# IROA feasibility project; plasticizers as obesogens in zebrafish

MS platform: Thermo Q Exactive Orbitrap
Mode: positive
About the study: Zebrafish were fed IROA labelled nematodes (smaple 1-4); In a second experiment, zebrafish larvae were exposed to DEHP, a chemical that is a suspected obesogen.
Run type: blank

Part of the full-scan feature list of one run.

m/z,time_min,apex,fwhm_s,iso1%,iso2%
102.535,15.59,2.6e4,3,-,-
393.296,15.60,2.9e4,7,26,-
144.085,15.60,2.0e4,60,-,-
144.113,15.60,1.6e4,16,-,-
81.520,15.60,3.6e4,4,-,-
434.481,15.61,3.6e4,2,-,-
333.276,15.61,3.0e4,3,-,-
377.230,15.61,2.1e4,3,-,-
454.242,15.61,2.1e4,39,-,-
371.315,15.61,5.1e4,7,-,-
328.322,15.61,3.7e4,4,-,-
399.215,15.61,2.4e4,3,-,-
746.604,15.61,2.0e4,33,-,-
84.057,15.62,4.8e4,3,-,-
459.299,15.62,3.1e4,9,-,-
74.060,15.62,1.3e5,6,-,-
311.294,15.62,1.1e5,3,23,-
102.535,15.62,2.8e4,1,-,-
80.050,15.62,2.2e4,98,-,-
96.056,15.62,2.1e4,19,-,-
329.327,15.62,2.1e4,12,-,-
90.976,15.63,1.1e5,19,-,-
85.076,15.63,9.8e4,1,-,-
113.071,15.63,2.3e4,3,-,-
102.535,15.64,2.2e4,1,-,-
850.249,15.64,1.7e4,13,-,-
281.247,15.64,1.6e4,3,-,-
94.065,15.64,4.3e4,291,-,-
476.327,15.64,3.3e4,9,39,-
136.087,15.64,1.8e4,4,-,-
83.056,15.65,2.7e4,7,-,-
109.522,15.65,1.3e5,491,-,-
83.080,15.66,4.3e4,54,-,-
81.520,15.66,3.8e4,2,-,-
927.266,15.66,2.6e4,17,-,-
722.577,15.66,2.5e4,17,-,-
537.148,15.67,9.4e4,3,40,27
297.080,15.67,4.3e4,3,29,-
355.069,15.67,3.1e4,4,38,18
568.188,15.67,3.0e4,3,-,-
73.044,15.67,2.2e4,4,-,-
281.050,15.67,1.6e4,2,-,-
519.138,15.68,1.3e5,3,48,40
190.071,15.68,5.8e4,3,-,-
149.044,15.68,3.5e4,3,-,-
224.063,15.68,2.7e4,3,-,-
569.191,15.68,1.9e4,2,-,-
575.104,15.68,1.7e4,2,-,-
84.057,15.68,5.1e4,2,-,-
582.208,15.68,4.1e4,3,58,34
167.055,15.68,3.8e4,3,-,-
446.120,15.69,2.7e4,6,-,-
90.976,15.69,1.1e5,3,-,-
71.085,15.69,2.5e4,4,-,-
429.261,15.69,2.3e4,2,-,-
410.229,15.69,2.0e4,35,-,-
407.278,15.69,1.6e4,2,-,-
447.117,15.69,1.6e4,4,-,-
778.425,15.69,2.4e4,1,54,-
722.583,15.69,2.3e4,2,-,-
285.242,15.69,1.6e4,2,-,-
448.244,15.69,1.6e4,2,-,-
387.130,15.70,2.8e4,4,-,-
156.600,15.70,1.8e4,5,-,-
115.573,15.70,1.8e4,7,-,-
999.283,15.70,1.7e4,12,-,-
71.085,15.70,4.6e4,1,-,-
434.481,15.70,3.2e4,3,-,-
112.087,15.70,2.3e4,1,-,-
113.071,15.70,2.0e4,1,-,-
132.531,15.70,1.8e4,1,-,-
85.076,15.71,1.3e5,1,-,-
149.082,15.71,1.7e4,19,-,-
352.338,15.71,1.7e4,10,-,-
307.188,15.71,1.6e4,2,-,-
925.270,15.71,5.2e4,15,-,-
102.066,15.71,2.0e4,1,-,-
326.314,15.71,1.6e4,21,-,-
83.041,15.72,5.3e4,3,-,-
111.522,15.72,3.7e4,48,-,-
218.919,15.72,2.3e4,34,-,-
433.991,15.72,5.2e4,3,-,-
83.040,15.72,5.0e4,6,-,-
158.964,15.72,3.4e4,19,-,-
115.086,15.72,2.8e4,48,-,-
116.053,15.73,2.9e4,63,-,-
89.008,15.73,2.2e4,1,-,-
90.526,15.73,1.2e5,1,-,-
74.096,15.73,7.1e4,497,-,-
926.272,15.73,4.7e4,17,-,-
71.083,15.73,2.9e4,1,-,-
199.205,15.73,2.4e4,10,-,-
84.057,15.73,7.4e4,3,-,-
459.244,15.73,4.7e4,60,-,-
85.076,15.73,4.6e4,1,-,-
90.507,15.73,3.4e4,3,-,-
90.976,15.74,1.2e5,3,-,-
83.080,15.74,5.8e4,13,-,-
81.520,15.74,5.2e4,6,-,-
100.510,15.74,2.6e4,2,-,-
74.096,15.74,7.8e4,52,-,-
235.205,15.74,7.3e4,3,-,-
243.182,15.74,6.2e4,2,-,-
434.464,15.74,5.5e4,1,-,-
257.302,15.74,3.1e4,7,-,-
420.333,15.74,2.9e4,2,-,-
223.884,15.74,2.6e4,4,-,-
79.388,15.75,2.8e4,10,-,-
924.270,15.75,5.9e4,26,-,-
85.101,15.75,6.0e4,4,-,-
241.919,15.75,3.0e4,3,-,-
79.385,15.75,2.1e4,9,-,-
109.076,15.76,6.6e4,54,-,-
122.071,15.76,5.9e4,1,-,-
389.267,15.76,3.9e4,4,-,-
113.071,15.76,3.9e4,1,-,-
108.081,15.76,3.7e4,3,-,-
383.330,15.76,2.9e4,6,-,-
208.890,15.76,2.5e4,6,-,-
304.298,15.77,1.2e5,4,-,-
453.242,15.77,1.0e5,82,-,-
187.126,15.77,7.7e4,494,-,-
99.512,15.77,4.7e4,3,-,-
71.083,15.77,4.0e4,6,-,-
102.055,15.77,3.3e4,1,-,-
219.174,15.77,8.8e4,3,-,-
325.309,15.77,5.0e4,28,-,-
926.271,15.77,4.2e4,11,-,-
85.101,15.78,5.7e4,2,-,-
120.025,15.78,2.4e4,2,-,-
255.230,15.78,2.4e4,1,-,-
83.081,15.78,4.4e4,2,-,-
85.076,15.78,6.6e4,1,-,-
99.531,15.79,1.1e5,11,-,-
83.040,15.79,5.3e4,3,-,-
84.057,15.79,8.6e4,5,-,-
925.269,15.79,4.3e4,10,-,-
241.919,15.79,2.2e4,3,-,-
100.510,15.79,2.3e4,3,-,-
356.350,15.80,7.8e4,7,-,-
433.991,15.80,5.4e4,2,-,-
241.892,15.80,5.1e4,2,-,-
196.152,15.80,2.1e4,3,-,-
444.383,15.80,3.2e4,5,-,-
211.206,15.80,2.7e4,12,-,-
429.261,15.80,2.5e4,1,-,-
269.249,15.80,2.1e4,5,-,-
71.060,15.80,5.1e4,72,-,-
253.290,15.80,2.8e4,3,-,-
103.955,15.81,2.3e4,2,-,-
90.976,15.81,1.3e5,11,-,-
270.277,15.81,5.1e4,3,-,-
90.526,15.82,1.4e5,7,-,-
331.284,15.82,1.1e5,3,28,-
243.388,15.82,5.5e4,2,-,-
646.538,15.82,4.4e4,2,48,-
102.535,15.82,3.3e4,2,-,-
394.204,15.82,3.1e4,3,-,-
422.290,15.82,1.1e5,3,34,-
80.948,15.82,9.7e4,108,-,-
213.111,15.82,2.5e4,4,-,-
283.262,15.82,1.8e4,6,-,-
405.262,15.82,1.2e5,3,21,-
427.244,15.82,1.2e5,2,34,-
109.101,15.82,3.7e4,2,-,-
145.985,15.82,2.0e4,2,-,-
140.011,15.82,1.9e4,1,-,-
297.242,15.82,1.7e4,2,-,-
315.251,15.82,1.7e4,2,-,-
83.041,15.83,4.2e4,2,-,-
102.066,15.83,2.2e4,1,-,-
156.600,15.84,2.1e4,2,-,-
927.273,15.84,2.1e4,2,-,-
213.222,15.84,1.6e4,4,-,-
84.057,15.84,6.0e4,1,-,-
372.102,15.84,2.1e4,15,-,-
81.521,15.85,3.9e4,2,-,-
476.328,15.85,3.8e4,6,21,-
83.056,15.85,3.8e4,2,-,-
459.300,15.85,3.3e4,6,23,-
259.205,15.85,2.0e4,2,-,-
175.090,15.85,1.8e4,2,-,-
242.391,15.85,8.5e4,2,-,-
213.160,15.85,2.6e4,275,-,-
110.522,15.85,1.9e4,3,-,-
147.091,15.85,1.6e4,1,-,-
447.118,15.85,1.6e4,4,-,-
297.278,15.85,2.0e4,3,-,-
253.215,15.85,1.7e4,2,-,-
195.101,15.86,2.3e4,56,-,-
83.041,15.86,4.3e4,1,-,-
301.238,15.86,2.4e4,2,-,-
84.057,15.87,5.9e4,1,-,-
85.101,15.87,3.1e4,5,-,-
331.206,15.87,1.8e4,5,-,-
628.195,15.87,3.1e4,4,66,-
171.099,15.87,2.8e4,69,-,-
113.071,15.87,2.5e4,1,-,-
74.060,15.87,1.3e5,13,-,-
101.097,15.87,1.6e4,5,-,-
123.080,15.88,2.2e4,1,-,-
81.520,15.88,3.9e4,2,-,-
438.233,15.88,2.6e4,14,-,-
851.249,15.88,2.3e4,2,-,-
412.216,15.89,1.7e4,1,-,-
83.082,15.89,2.4e4,1,-,-
90.526,15.90,9.1e4,2,-,-
702.215,15.90,2.0e4,2,-,-
179.063,15.90,1.7e4,12,-,-
113.017,15.90,2.7e4,4,-,-
289.214,15.90,2.1e4,3,-,-
112.519,15.90,1.6e4,1,-,-
143.106,15.91,2.0e4,7,-,-
242.379,15.91,7.1e4,2,17,-
460.246,15.91,1.6e4,2,-,-
227.200,15.91,1.6e4,14,-,-
81.520,15.91,3.1e4,2,-,-
197.190,15.91,1.8e4,17,-,-
111.519,15.91,1.8e4,4,-,-
166.116,15.91,1.8e4,8,-,-
123.079,15.92,6.8e4,1,-,-
113.071,15.92,5.4e4,1,-,-
107.060,15.92,2.5e4,2,-,-
447.345,15.92,2.1e4,15,-,-
87.092,15.92,2.1e4,1,-,-
128.082,15.92,1.7e4,2,-,-
297.081,15.92,1.6e4,2,-,-
330.331,15.92,2.4e4,39,-,-
155.106,15.92,1.9e4,15,-,-
998.278,15.93,1.7e4,3,-,-
141.091,15.93,1.6e4,6,-,-
102.535,15.93,2.8e4,7,-,-
109.022,15.94,1.6e4,1,-,-
84.057,15.95,5.1e4,1,-,-
399.214,15.95,2.3e4,3,-,-
377.230,15.95,2.2e4,2,-,-
85.076,15.95,9.3e4,1,-,-
242.186,15.95,4.6e4,3,18,-
242.387,15.95,4.1e4,2,15,-
83.041,15.95,3.4e4,4,-,-
213.185,15.96,1.9e4,7,-,-
169.122,15.96,1.7e4,74,-,-
433.999,15.96,4.5e4,2,33,-
90.526,15.97,9.3e4,8,-,-
434.474,15.97,4.8e4,2,-,-
81.521,15.97,3.5e4,4,-,-
99.531,15.97,1.1e5,19,-,-
410.228,15.97,2.2e4,41,-,-
998.293,15.97,2.1e4,9,-,-
114.073,15.97,1.9e4,5,-,-
132.531,15.98,1.9e4,4,-,-
299.256,15.98,1.7e4,4,-,-
281.247,15.98,1.7e4,3,-,-
74.060,15.99,1.3e5,11,-,-
85.076,15.99,1.4e5,1,-,-
102.068,15.99,2.2e4,6,-,-
163.097,15.99,1.6e4,2,-,-
434.459,16.00,4.4e4,2,31,-
100.510,16.01,1.8e4,3,-,-
104.045,16.01,1.6e4,15,-,-
852.251,16.01,1.9e4,12,-,-
629.196,16.01,1.8e4,5,-,-
84.057,16.02,5.3e4,2,-,-
111.522,16.02,2.9e4,2,-,-
81.520,16.02,3.6e4,2,-,-
102.535,16.02,2.0e4,3,-,-
83.040,16.03,3.7e4,6,-,-
999.281,16.03,2.1e4,13,-,-
80.948,16.03,9.0e4,7,-,-
433.991,16.03,5.1e4,1,-,-
131.533,16.03,3.8e4,67,-,-
89.507,16.03,2.0e4,13,-,-
360.309,16.04,4.0e4,3,28,-
101.044,16.04,1.6e4,9,-,-
346.295,16.04,2.8e4,3,-,-
139.111,16.04,2.6e4,10,-,-
241.215,16.04,1.9e4,4,-,-
373.306,16.04,1.7e4,3,-,-
83.055,16.05,1.9e4,2,-,-
259.189,16.05,4.9e4,4,18,-
998.283,16.05,1.9e4,8,-,-
185.115,16.06,2.5e4,68,-,-
81.520,16.06,3.3e4,4,-,-
102.535,16.06,2.3e4,1,-,-
123.080,16.06,3.8e4,2,-,-
225.221,16.06,2.1e4,7,-,-
353.265,16.07,1.8e4,3,-,-
239.236,16.07,3.6e4,4,-,-
111.522,16.07,3.5e4,10,-,-
999.293,16.08,1.6e4,2,-,-
434.478,16.08,3.5e4,2,37,-
255.231,16.09,8.7e4,4,19,-
90.526,16.09,7.7e4,2,-,-
84.057,16.09,5.1e4,2,-,-
237.221,16.09,2.1e4,5,-,-
250.086,16.09,1.7e4,3,-,-
379.236,16.10,2.0e4,3,-,-
429.261,16.10,3.8e4,3,31,-
242.379,16.10,1.7e4,5,-,-
424.306,16.11,1.6e4,3,-,-
389.266,16.11,7.0e4,4,29,-
84.058,16.11,5.3e4,4,-,-
83.040,16.11,3.8e4,4,-,-
87.092,16.11,1.8e4,3,-,-
90.507,16.12,3.0e4,5,-,-
433.984,16.12,4.9e4,3,-,-
71.085,16.12,1.9e4,3,-,-
85.076,16.13,1.1e5,2,-,-
113.071,16.13,3.1e4,2,-,-
98.984,16.13,2.8e4,67,-,-
128.082,16.13,2.1e4,3,-,-
111.117,16.13,1.7e4,20,-,-
103.087,16.13,1.6e4,3,-,-
90.526,16.14,8.1e4,10,-,-
434.455,16.14,4.0e4,2,-,-
364.342,16.14,1.8e4,3,-,-
90.976,16.15,1.3e5,21,-,-
422.291,16.15,4.8e4,3,-,-
112.519,16.15,1.6e4,5,-,-
427.243,16.15,4.2e4,4,29,-
81.520,16.15,3.0e4,4,-,-
83.056,16.15,2.2e4,2,-,-
71.085,16.15,1.6e4,5,-,-
108.518,16.16,2.2e4,19,-,-
405.262,16.16,2.1e4,5,-,-
81.520,16.17,2.8e4,2,-,-
90.507,16.17,3.1e4,3,-,-
84.058,16.18,5.1e4,2,-,-
433.984,16.18,5.0e4,5,-,-
191.128,16.19,2.3e4,72,-,-
111.522,16.20,2.6e4,1,-,-
83.041,16.20,3.5e4,11,-,-
126.103,16.20,2.0e4,3,-,-
434.460,16.21,4.7e4,4,30,-
448.244,16.21,1.6e4,23,-,-
329.327,16.21,1.7e4,26,-,-
84.058,16.22,5.1e4,7,-,-
111.522,16.22,3.4e4,4,-,-
328.323,16.23,2.7e4,18,-,-
352.340,16.23,3.7e4,35,-,-
281.247,16.23,3.2e4,4,-,-
704.214,16.25,1.6e4,2,-,-
434.477,16.25,4.2e4,3,29,-
90.507,16.25,2.7e4,4,-,-
71.085,16.25,2.0e4,6,-,-
99.531,16.25,1.0e5,41,-,-
238.252,16.25,2.6e4,3,-,-
704.206,16.26,2.2e4,5,-,-
197.226,16.26,1.8e4,3,-,-
702.215,16.26,3.8e4,8,-,-
74.060,16.27,1.3e5,7,-,-
703.213,16.27,2.9e4,8,-,-
776.226,16.28,2.0e4,13,-,-
169.159,16.28,1.7e4,45,-,-
411.211,16.30,5.4e4,51,-,-
83.056,16.31,3.1e4,3,-,-
102.535,16.31,2.6e4,4,-,-
111.522,16.32,2.9e4,2,-,-
85.076,16.32,8.6e4,1,-,-
102.535,16.33,1.7e4,1,-,-
446.339,16.34,6.0e4,23,-,-
434.467,16.34,5.5e4,3,30,-
85.076,16.35,7.8e4,1,-,-
438.234,16.35,2.5e4,29,-,-
74.060,16.35,1.3e5,7,-,-
84.058,16.36,4.8e4,2,-,-
102.535,16.36,1.9e4,2,-,-
85.076,16.37,8.6e4,1,-,-
463.361,16.37,7.4e4,24,-,-
123.079,16.37,3.5e4,1,-,-
282.279,16.38,2.9e4,7,-,-
469.318,16.38,3.4e4,19,-,-
111.522,16.38,3.1e4,4,-,-
490.392,16.38,2.4e4,22,-,-
113.071,16.39,3.3e4,2,-,-
394.204,16.39,2.4e4,21,-,-
102.535,16.39,1.9e4,3,-,-
84.058,16.40,5.0e4,4,-,-
464.362,16.41,1.9e4,21,-,-
85.076,16.41,1.0e5,1,-,-
111.522,16.41,2.8e4,1,-,-
90.507,16.41,2.4e4,2,-,-
422.291,16.42,3.1e4,5,-,-
90.976,16.42,1.4e5,8,-,-
433.976,16.42,3.5e4,2,-,-
81.520,16.42,3.1e4,10,-,-
427.242,16.43,3.5e4,5,-,-
454.241,16.43,2.2e4,44,-,-
84.057,16.44,4.9e4,2,-,-
434.477,16.44,4.5e4,2,-,-
83.081,16.44,3.1e4,2,-,-
111.522,16.44,3.0e4,3,-,-
405.261,16.45,4.3e4,5,28,-
332.336,16.45,1.6e4,24,-,-
85.076,16.46,1.1e5,1,-,-
123.079,16.46,5.5e4,1,-,-
108.068,16.46,2.1e4,3,-,-
140.082,16.46,1.6e4,6,-,-
74.060,16.47,1.4e5,7,-,-
90.976,16.47,1.2e5,2,-,-
